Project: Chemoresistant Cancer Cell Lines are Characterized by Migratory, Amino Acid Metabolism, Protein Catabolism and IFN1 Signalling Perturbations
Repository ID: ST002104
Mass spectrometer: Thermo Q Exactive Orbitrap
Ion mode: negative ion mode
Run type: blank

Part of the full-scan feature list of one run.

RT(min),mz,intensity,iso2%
3.18,89.0242,2.4e6,-
3.23,283.2638,4.1e6,-
3.33,96.9353,4.5e6,-
3.33,89.0242,2.3e6,-
3.36,98.9336,2.4e6,-
3.39,96.9353,4.6e6,-
3.47,293.1756,1.7e6,-
3.47,309.1706,1.0e6,-
3.49,199.1700,2.9e6,-
3.53,89.0242,2.4e6,-
3.55,96.9353,4.5e6,-
3.59,89.0242,2.3e6,-
3.59,171.1388,1.5e6,-
3.64,96.9353,4.5e6,-
3.71,157.1231,7.9e6,-
3.79,89.0242,2.6e6,-
3.79,98.9335,2.3e6,-
3.90,143.1075,1.2e6,-
3.91,96.9353,4.9e6,-
3.93,89.0242,2.5e6,-
4.03,96.9353,4.5e6,-
4.05,242.1758,2.6e6,-
4.05,98.9335,2.3e6,-
4.26,96.9353,4.6e6,-
4.37,228.1600,1.0e6,-
4.44,98.9336,2.5e6,-
4.46,105.9356,4.9e6,-
4.49,89.0242,2.4e6,-
4.50,98.9336,3.0e6,-
4.56,96.9353,6.5e6,-
4.59,98.9336,3.0e6,-
4.65,149.0605,3.2e6,-
4.67,89.0242,2.3e6,-
4.70,214.1445,1.1e6,-
4.78,89.0242,2.7e6,-
4.84,103.0398,1.4e6,-
4.94,89.0242,2.2e6,-
4.99,89.0242,2.4e6,-
5.09,89.0242,2.7e6,-
5.17,89.0242,2.5e6,-
5.20,96.9353,5.1e6,-
5.26,98.9336,2.5e6,-
5.40,96.9353,4.8e6,-
5.55,96.9353,4.7e6,-
5.70,96.9353,4.6e6,-
5.72,98.9335,2.6e6,-
5.78,105.9356,4.8e6,-
5.79,96.9353,4.8e6,-
5.90,89.0242,2.6e6,-
5.96,96.9353,4.6e6,-
6.07,96.9353,4.7e6,-
6.08,89.0242,2.4e6,-
6.13,98.9336,2.4e6,-
6.20,105.9356,4.8e6,-
6.28,89.0242,2.4e6,-
6.45,96.9353,4.5e6,-
6.45,121.0293,2.2e6,-
6.49,98.9336,2.4e6,-
6.63,98.9336,2.2e6,-
6.70,98.9335,2.3e6,-
6.75,89.0242,2.6e6,-
6.75,514.3252,2.2e6,-
6.76,186.1132,1.3e6,-
6.79,98.9335,2.2e6,-
6.90,89.0242,2.9e6,-
6.92,98.9335,1.8e6,-
6.93,96.9353,4.4e6,-
7.08,98.9336,2.3e6,-
7.26,96.9353,4.3e6,-
7.26,98.9335,2.3e6,-
7.48,89.0242,2.9e6,-
7.58,89.0245,3.2e6,-
7.64,98.9336,2.1e6,-
7.66,96.9353,4.3e6,-
7.67,89.0242,3.0e6,-
7.89,89.0242,3.4e6,-
8.04,96.9353,3.9e6,-
8.16,96.9353,4.1e6,-
8.16,89.0242,3.3e6,-
8.22,96.9353,4.1e6,-
8.22,94.9804,1.4e6,-
8.39,98.9335,2.2e6,-
8.64,96.9353,4.1e6,-
8.66,89.0242,3.5e6,-
8.81,98.9335,2.1e6,-
8.90,96.9353,3.9e6,-
9.08,89.0242,4.3e6,-
9.10,96.9353,4.0e6,-
9.10,98.9335,2.2e6,-
9.12,371.2179,2.5e6,-
9.21,89.0245,3.2e6,-
9.36,98.9335,1.9e6,-
9.50,96.9353,3.8e6,-
9.72,89.0245,3.4e6,-
9.74,96.9353,3.9e6,-
9.92,96.9353,3.9e6,-
10.06,89.0245,4.1e6,-
10.21,96.9353,3.4e6,-
10.26,98.9335,1.8e6,-
10.29,96.9353,3.6e6,-
10.32,89.0242,4.8e6,-
10.32,98.9335,1.8e6,-
10.45,96.9353,3.5e6,-
10.59,96.9353,3.3e6,-
10.64,89.0245,3.9e6,-
10.99,96.9353,3.7e6,-
11.05,98.9336,1.7e6,-
11.12,96.9353,3.3e6,-
11.17,89.0242,5.4e6,-
11.29,98.9335,1.6e6,-
11.32,96.9353,3.1e6,-
11.38,96.9353,3.0e6,-
11.56,96.9353,2.8e6,-
11.61,161.8843,1.4e6,-
11.65,314.6946,9.9e5,-
11.67,98.9336,1.3e6,-
11.85,96.9353,2.6e6,-
12.08,214.7975,7.9e6,-
12.08,212.7998,5.3e6,-
12.10,528.4560,1.5e6,-
12.14,94.9804,1.5e6,-
12.17,530.4533,1.6e6,-
12.17,532.4509,1.2e6,-
12.20,100.9853,2.0e6,-
12.23,96.9353,2.1e6,-
12.31,89.0242,6.5e6,-
12.43,96.9353,2.0e6,-
12.49,328.6642,1.3e6,-
12.51,218.7928,1.2e6,-
12.52,89.0242,6.1e6,-
12.55,216.7951,4.6e6,-
12.58,332.6594,4.1e6,-
12.58,334.6570,2.4e6,-
12.58,336.6544,1.1e6,-
12.63,330.6619,3.5e6,-
12.69,232.7635,2.7e7,-
12.69,234.7610,2.0e7,-
12.69,230.7659,1.5e7,-
12.69,236.7585,7.8e6,-
12.69,238.7561,1.4e6,-
12.99,100.9854,1.5e7,-
13.07,89.0242,6.3e6,-
13.16,100.9853,2.2e7,-
13.25,132.8676,2.5e7,-
13.25,100.9853,2.5e7,-
13.27,134.8651,2.8e7,-
13.30,89.0242,6.1e6,-
13.31,100.9853,2.8e7,-
13.43,136.8626,1.0e7,-
13.45,138.8599,1.5e6,-
13.46,89.0242,5.6e6,-
13.54,100.9853,3.7e7,-
13.63,100.9853,4.2e7,-
13.71,89.0242,5.0e6,-
13.80,100.9853,5.0e7,-
13.84,89.0242,5.3e6,-
13.89,100.9853,5.2e7,-
13.90,89.0242,4.8e6,-
13.98,758.7737,9.6e5,-
13.99,652.8146,1.1e6,-
14.01,96.9879,1.8e6,-
14.10,100.9853,5.6e7,-
14.27,100.9853,6.4e7,-
14.37,228.9076,1.1e6,-
14.40,334.8801,1.6e6,-
14.40,864.7262,1.2e6,-
14.45,96.9879,1.9e6,-
14.49,100.9826,1.0e6,-
14.49,756.8055,1.0e6,-
14.52,516.3511,9.7e5,-
14.57,100.9853,6.8e7,-
14.58,719.2622,1.6e6,-
14.60,928.7141,1.2e6,-
14.64,1116.6333,1.2e6,-
14.67,100.9853,7.2e7,-
14.67,96.9878,1.8e6,-
14.69,684.1067,9.9e5,-
14.70,939.6983,1.0e6,-
14.72,738.1100,1.6e6,-
14.76,652.8170,3.4e6,-
14.78,482.8765,1.2e6,-
14.79,1003.6665,9.6e5,-
14.82,873.7585,1.0e6,-
14.85,250.9393,4.5e6,-
14.87,294.8684,1.1e6,-
14.87,622.3157,1.0e6,-
14.88,703.8232,1.3e6,-
14.88,829.7975,1.0e6,-
14.90,708.8022,1.3e6,-
14.90,845.2285,9.6e5,-
14.91,652.8116,2.4e6,-
14.91,702.7913,1.4e6,-
14.91,966.7597,1.4e6,-
14.91,228.9075,1.3e6,-
14.91,228.9685,1.1e6,-
14.93,145.9833,6.4e6,-
14.93,89.0242,2.5e6,-
14.94,96.9879,2.1e6,-
14.94,273.9248,1.4e6,-
14.97,189.9423,3.7e6,-
